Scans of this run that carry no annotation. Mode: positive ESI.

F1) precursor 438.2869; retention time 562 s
  435.272|7
  438.287|100

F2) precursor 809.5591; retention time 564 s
  133.088|1
  809.560|100

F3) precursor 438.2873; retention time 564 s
  189.164|19
  191.180|13
  203.178|18
  438.287|100

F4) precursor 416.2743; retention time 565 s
  416.274|89
  416.774|100

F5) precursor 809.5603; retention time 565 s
  471.236|1
  809.560|100

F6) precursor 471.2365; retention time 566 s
  142.938|20
  391.279|4
  471.236|100

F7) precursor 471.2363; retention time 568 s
  142.938|18
  347.250|3
  391.274|5
  471.235|100

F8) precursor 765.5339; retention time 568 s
  184.072|1
  435.359|1
  765.533|100

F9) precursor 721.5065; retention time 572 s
  721.506|100

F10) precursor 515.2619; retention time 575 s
  133.085|13
  142.939|8
  177.113|6
  195.122|5
  239.146|13
  240.154|4
  395.309|7
  397.274|4
  435.369|5
  515.261|100

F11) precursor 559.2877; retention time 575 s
  142.938|2
  439.338|9
  440.342|2
  455.329|1
  479.331|4
  480.336|1
  501.373|1
  559.288|100

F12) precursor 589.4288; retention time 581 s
  177.111|3
  589.429|100

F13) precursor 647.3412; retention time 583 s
  527.395|6
  528.395|1
  567.385|1
  644.437|1
  647.343|100

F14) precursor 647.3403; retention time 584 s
  527.391|7
  528.396|2
  567.385|3
  647.341|100

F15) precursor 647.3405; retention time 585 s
  177.111|2
  527.392|5
  528.389|2
  644.438|2
  645.450|1
  647.341|100

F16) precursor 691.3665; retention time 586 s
  571.418|3
  572.424|1
  591.446|1
  688.471|1
  689.462|1
  691.367|100

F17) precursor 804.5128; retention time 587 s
  133.086|5
  144.077|4
  166.090|8
  177.113|5
  188.103|4
  221.138|4
  232.126|3
  333.185|4
  735.389|5
  804.514|100

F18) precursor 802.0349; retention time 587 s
  133.085|59
  144.074|64
  166.090|36
  177.111|100
  210.115|28
  377.215|30
  721.506|100
  722.507|40
  735.394|49
  736.393|36

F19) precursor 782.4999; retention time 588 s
  133.086|6
  144.077|6
  166.089|3
  177.112|4
  184.074|7
  333.189|3
  377.215|4
  779.419|49
  780.422|28
  782.500|100

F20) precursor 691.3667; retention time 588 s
  571.418|2
  572.422|1
  691.367|100

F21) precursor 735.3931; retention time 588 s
  133.088|2
  177.112|2
  615.444|2
  616.441|1
  635.457|1
  735.392|100

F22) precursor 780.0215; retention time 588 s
  133.086|73
  144.077|50
  166.090|53
  177.111|100
  184.072|55
  188.103|32
  333.187|38
  377.220|31
  419.224|33
  778.141|45

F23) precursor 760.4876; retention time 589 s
  133.086|5
  144.076|4
  166.090|5
  177.111|5
  184.073|2
  188.103|3
  210.116|2
  333.188|3
  377.213|3
  760.487|100

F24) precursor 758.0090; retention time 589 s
  133.086|98
  144.077|92
  166.089|70
  177.112|100
  188.102|41
  221.140|38
  333.190|29
  377.213|69
  677.482|59
  678.482|30

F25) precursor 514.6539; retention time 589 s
  133.085|24
  144.075|10
  166.089|11
  177.111|16
  183.060|8
  210.114|8
  333.187|13
  377.212|10
  481.262|13
  514.653|100

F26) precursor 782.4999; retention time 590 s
  133.086|11
  166.086|6
  184.073|20
  333.187|5
  738.471|7
  779.419|100
  779.552|37
  780.421|79
  780.548|33
  782.499|91

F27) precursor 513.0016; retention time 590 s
  144.075|100
  166.092|49
  177.109|50
  289.168|41
  333.190|65
  377.213|40
  511.333|43

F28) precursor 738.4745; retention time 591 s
  133.087|3
  144.077|2
  166.089|2
  177.112|3
  188.103|2
  377.213|3
  735.393|7
  735.519|2
  736.396|5
  738.475|100

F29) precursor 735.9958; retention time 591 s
  133.087|100
  144.077|71
  166.089|66
  177.111|93
  188.101|55
  333.188|33
  377.214|33
  421.240|29
  734.116|47
  734.445|40

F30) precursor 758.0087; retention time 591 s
  133.086|80
  144.077|82
  177.112|75
  188.106|38
  232.125|42
  333.186|58
  377.212|39
  677.484|100
  678.484|39
  758.003|36

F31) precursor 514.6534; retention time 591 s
  514.655|100

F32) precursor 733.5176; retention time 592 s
  133.086|100
  144.076|50
  166.090|41
  177.112|64
  188.101|41
  221.137|41
  311.295|46
  333.188|30
  377.211|45
  421.242|39

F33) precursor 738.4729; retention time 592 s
  133.085|4
  144.078|5
  166.091|2
  177.110|4
  333.188|3
  735.390|8
  735.521|12
  736.395|6
  736.525|11
  738.473|100

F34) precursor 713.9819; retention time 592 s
  133.086|100
  144.076|93
  166.090|63
  177.112|80
  188.102|31
  221.137|33
  311.294|26
  333.187|35
  377.214|56
  421.237|31

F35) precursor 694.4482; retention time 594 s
  133.086|2
  144.077|2
  166.089|2
  177.112|2
  188.102|1
  333.188|1
  377.216|1
  691.495|4
  692.496|3
  694.447|100

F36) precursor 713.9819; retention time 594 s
  133.085|77
  144.077|84
  166.089|72
  177.112|100
  188.104|45
  221.137|28
  311.293|28
  333.188|28
  377.214|49
  421.244|33

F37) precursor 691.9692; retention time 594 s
  133.086|100
  144.076|80
  166.090|53
  177.112|84
  188.102|40
  221.136|26
  333.189|41
  377.214|52
  690.083|24
  690.421|33

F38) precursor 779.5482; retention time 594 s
  184.074|3
  694.446|5
  694.949|7
  695.450|3
  779.548|100

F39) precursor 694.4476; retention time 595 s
  133.085|2
  144.076|3
  166.090|2
  177.111|3
  333.187|1
  377.215|1
  421.242|1
  691.496|4
  692.499|3
  694.448|100

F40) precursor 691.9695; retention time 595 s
  133.085|100
  144.076|95
  166.088|78
  177.112|95
  188.102|52
  210.115|46
  333.187|42
  377.213|56
  690.084|61
  690.421|54

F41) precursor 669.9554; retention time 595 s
  133.085|100
  144.076|80
  166.089|56
  177.112|70
  188.102|54
  221.139|24
  311.293|19
  333.186|32
  377.212|55
  421.244|21

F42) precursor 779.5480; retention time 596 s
  184.071|7
  694.446|7
  694.943|4
  695.455|7
  779.547|100

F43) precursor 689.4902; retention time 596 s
  133.086|100
  144.076|65
  166.090|55
  177.112|92
  188.100|22
  221.139|39
  311.292|80
  333.187|32
  377.215|36
  421.246|23

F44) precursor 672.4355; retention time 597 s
  133.086|2
  144.076|1
  166.089|2
  177.111|2
  188.102|1
  221.138|1
  311.295|1
  333.187|1
  377.215|1
  672.436|100

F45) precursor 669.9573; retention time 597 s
  133.085|95
  144.077|78
  166.090|58
  177.112|100
  188.104|46
  221.138|29
  311.295|21
  333.189|32
  377.214|47
  421.239|28

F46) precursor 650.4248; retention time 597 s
  133.086|3
  144.077|2
  166.089|1
  177.112|3
  188.102|1
  333.190|1
  377.214|1
  647.468|7
  648.473|5
  650.422|100

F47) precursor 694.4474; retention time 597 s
  133.087|3
  144.078|3
  177.115|4
  455.330|3
  650.422|5
  650.919|3
  691.366|3
  691.496|100
  692.500|65
  694.447|63

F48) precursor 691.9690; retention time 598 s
  133.085|51
  144.075|49
  166.089|44
  188.102|63
  650.416|100
  650.920|53
  651.423|28
  689.483|29

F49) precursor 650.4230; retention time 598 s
  133.086|2
  144.076|1
  166.090|1
  177.113|1
  188.102|1
  333.188|1
  377.216|1
  647.471|3
  648.474|2
  650.423|100

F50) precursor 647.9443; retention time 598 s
  133.086|100
  144.077|69
  166.090|51
  177.113|65
  188.103|36
  210.116|24
  221.138|31
  333.189|43
  377.216|60
  421.241|31

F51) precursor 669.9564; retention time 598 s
  133.086|53
  144.076|45
  166.090|31
  177.111|49
  210.113|17
  283.263|100
  311.298|20
  333.187|22
  377.216|28
  628.403|21

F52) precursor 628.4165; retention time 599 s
  133.086|2
  144.077|2
  166.090|1
  177.112|2
  188.101|1
  221.138|1
  289.162|1
  333.187|1
  377.214|1
  628.409|100

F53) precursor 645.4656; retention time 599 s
  133.085|100
  144.077|48
  166.089|43
  177.111|63
  188.104|19
  221.137|18
  311.294|32
  333.189|40
  377.214|38
  421.239|19

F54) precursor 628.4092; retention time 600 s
  133.085|2
  144.077|1
  166.089|1
  177.112|2
  333.188|1
  377.212|1
  421.238|1
  628.409|100

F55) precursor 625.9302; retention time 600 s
  133.086|100
  144.076|57
  166.090|58
  177.113|85
  188.103|42
  221.139|29
  283.263|20
  333.187|46
  377.214|47
  421.237|25

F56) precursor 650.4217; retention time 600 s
  133.085|2
  144.076|2
  166.090|2
  177.112|2
  188.102|2
  333.185|1
  647.469|64
  648.474|43
  650.421|100

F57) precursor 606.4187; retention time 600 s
  102.067|11
  133.085|47
  144.076|18
  166.089|14
  177.112|28
  221.137|18
  333.185|14
  377.213|21
  603.442|100
  604.447|86

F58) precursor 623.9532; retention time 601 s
  133.086|100
  144.076|72
  166.090|65
  177.111|86
  188.102|31
  221.138|42
  283.262|42
  333.188|46
  377.213|55
  421.239|45

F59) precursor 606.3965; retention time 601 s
  133.086|2
  144.077|2
  166.090|1
  177.113|1
  221.139|1
  333.190|1
  377.215|1
  603.445|6
  604.448|5
  606.396|100

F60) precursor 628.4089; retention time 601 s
  133.087|2
  144.075|2
  166.090|1
  177.111|2
  178.114|1
  283.263|2
  311.293|1
  333.187|1
  377.215|1
  628.409|100

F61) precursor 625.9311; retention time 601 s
  133.086|79
  144.076|40
  166.090|47
  177.111|57
  283.263|100
  284.265|34
  289.163|29
  311.297|36
  333.190|40
  421.240|27

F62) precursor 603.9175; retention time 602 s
  133.086|100
  144.076|76
  166.089|64
  177.112|93
  188.103|35
  210.115|19
  221.138|38
  333.189|64
  377.215|50
  421.242|24

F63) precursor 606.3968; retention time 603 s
  133.086|2
  144.077|2
  166.090|1
  177.113|1
  188.103|1
  333.188|1
  377.215|1
  603.445|22
  604.448|16
  606.396|100

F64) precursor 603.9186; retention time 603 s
  133.085|100
  144.077|82
  166.089|79
  177.113|84
  188.103|51
  210.115|31
  221.139|43
  333.189|46
  377.213|84
  421.240|48

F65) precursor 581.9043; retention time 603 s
  133.086|100
  144.077|56
  166.090|45
  177.112|88
  188.101|28
  221.140|37
  283.263|47
  333.188|26
  377.215|39
  569.314|22

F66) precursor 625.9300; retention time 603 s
  133.085|93
  144.077|71
  166.086|65
  177.111|53
  283.263|37
  333.196|41
  421.243|38
  584.386|100
  584.883|75

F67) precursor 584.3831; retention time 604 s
  133.086|2
  144.076|2
  166.089|1
  177.112|2
  283.264|1
  333.188|1
  377.213|1
  421.241|1
  569.313|1
  584.383|100

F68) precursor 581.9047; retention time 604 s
  133.086|100
  144.076|68
  166.089|46
  177.112|82
  188.102|26
  221.139|26
  333.188|48
  377.214|57
  421.238|31
  569.313|21

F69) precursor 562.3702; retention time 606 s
  133.086|2
  144.077|2
  166.090|1
  177.113|2
  333.190|2
  377.214|1
  419.231|1
  559.418|18
  560.422|14
  562.369|100

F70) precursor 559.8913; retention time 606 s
  133.086|100
  144.077|96
  166.090|65
  177.112|79
  188.103|43
  221.138|33
  333.189|59
  375.199|34
  377.213|61
  421.237|37

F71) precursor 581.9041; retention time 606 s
  133.086|86
  144.077|54
  166.087|71
  177.114|100
  199.126|30
  311.292|47
  333.187|52
  377.218|55
  419.225|33
  569.313|32

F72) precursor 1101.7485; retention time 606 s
  133.084|4
  1097.792|3
  1098.800|2
  1101.749|100

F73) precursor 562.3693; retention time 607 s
  133.086|4
  144.076|4
  166.088|1
  177.113|4
  333.187|2
  377.216|2
  519.260|2
  559.418|25
  560.421|20
  562.369|100

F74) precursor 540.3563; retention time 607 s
  133.085|4
  144.076|2
  166.089|1
  177.112|3
  333.192|1
  377.215|3
  421.234|1
  497.278|3
  525.286|1
  540.355|100

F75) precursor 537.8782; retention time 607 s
  133.086|100
  144.077|60
  166.089|35
  177.111|86
  333.189|37
  377.214|54
  497.277|56
  525.290|40
  535.270|51
  536.274|39

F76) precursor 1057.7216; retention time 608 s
  133.086|3
  177.112|2
  221.135|1
  313.309|1
  314.309|1
  1053.766|1
  1054.766|2
  1055.781|1
  1057.722|100

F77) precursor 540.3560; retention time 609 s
  133.085|5
  144.076|2
  177.113|2
  333.187|2
  377.216|3
  421.239|1
  479.354|1
  497.278|1
  525.286|1
  540.355|100

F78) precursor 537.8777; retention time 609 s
  133.085|100
  144.076|95
  166.090|55
  177.112|88
  221.138|31
  333.188|52
  377.212|59
  378.218|27
  497.279|30
  535.270|31

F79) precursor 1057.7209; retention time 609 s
  133.086|2
  177.111|3
  1053.764|3
  1054.768|2
  1057.720|100

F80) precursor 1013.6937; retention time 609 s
  133.087|2
  134.086|1
  177.112|1
  178.115|1
  221.136|1
  1009.740|2
  1010.754|1
  1011.745|1
  1013.695|100

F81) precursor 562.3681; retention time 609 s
  133.084|6
  177.112|5
  559.413|25
  560.421|23
  562.367|100

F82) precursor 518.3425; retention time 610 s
  133.086|2
  144.076|2
  166.089|2
  177.111|2
  333.187|1
  377.212|2
  421.241|1
  515.389|7
  516.393|6
  518.342|100

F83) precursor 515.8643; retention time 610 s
  133.086|73
  144.076|47
  166.088|29
  177.112|100
  188.103|19
  221.138|17
  333.186|43
  377.215|44
  421.239|22
  481.265|23

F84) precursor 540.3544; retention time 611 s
  133.086|6
  144.075|8
  177.112|3
  333.185|4
  421.235|3
  540.354|100

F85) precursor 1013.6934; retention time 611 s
  133.085|2
  1009.742|2
  1010.741|2
  1013.693|100

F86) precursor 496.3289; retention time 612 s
  133.086|4
  144.076|2
  166.088|2
  177.113|4
  333.187|2
  377.212|2
  419.227|1
  421.238|1
  481.259|2
  496.329|100

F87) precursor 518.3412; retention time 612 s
  144.076|4
  177.108|2
  333.189|5
  377.213|4
  421.241|2
  515.391|18
  516.391|12
  518.341|100

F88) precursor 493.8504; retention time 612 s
  133.086|100
  144.076|66
  166.090|28
  177.113|73
  188.104|30
  221.136|48
  333.186|51
  377.215|56
  421.239|31
  481.259|67

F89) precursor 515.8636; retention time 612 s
  133.085|100
  144.075|55
  166.088|73
  177.111|69
  221.132|46
  333.187|64

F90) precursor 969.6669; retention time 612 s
  133.086|1
  177.111|1
  221.138|1
  965.726|1
  966.719|2
  969.667|100

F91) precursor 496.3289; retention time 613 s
  133.085|4
  144.077|3
  166.090|2
  177.111|4
  333.188|3
  377.214|3
  378.223|1
  421.236|1
  481.259|1
  496.328|100

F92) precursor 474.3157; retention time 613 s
  133.086|3
  144.077|3
  177.112|5
  307.107|2
  333.186|2
  363.167|2
  437.235|3
  471.364|11
  472.370|8
  474.315|100

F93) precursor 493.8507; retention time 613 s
  133.086|100
  144.076|92
  177.112|85
  199.091|33
  333.189|63
  377.214|92
  421.239|39
  437.236|32
  482.258|29
  485.348|35

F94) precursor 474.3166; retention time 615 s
  133.086|4
  144.077|3
  166.090|2
  177.111|5
  221.138|3
  251.049|2
  333.188|3
  471.364|8
  472.364|5
  474.316|100

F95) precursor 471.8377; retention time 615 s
  133.085|100
  144.077|63
  166.088|30
  177.111|46
  221.136|29
  331.176|30
  333.185|45
  377.217|44
  419.227|37
  437.233|40

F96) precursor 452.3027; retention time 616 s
  177.112|8
  449.792|8
  452.300|100

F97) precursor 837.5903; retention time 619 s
  133.085|1
  837.590|100

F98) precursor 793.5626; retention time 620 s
  133.085|1
  184.075|1
  793.564|100

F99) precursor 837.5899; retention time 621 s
  835.568|2
  837.590|100

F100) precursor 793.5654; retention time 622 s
  133.086|1
  184.076|1
  411.211|1
  791.550|1
  793.564|100

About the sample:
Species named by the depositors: Homo sapiens
Acquired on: maXis
Run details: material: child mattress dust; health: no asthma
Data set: Mattress Dust
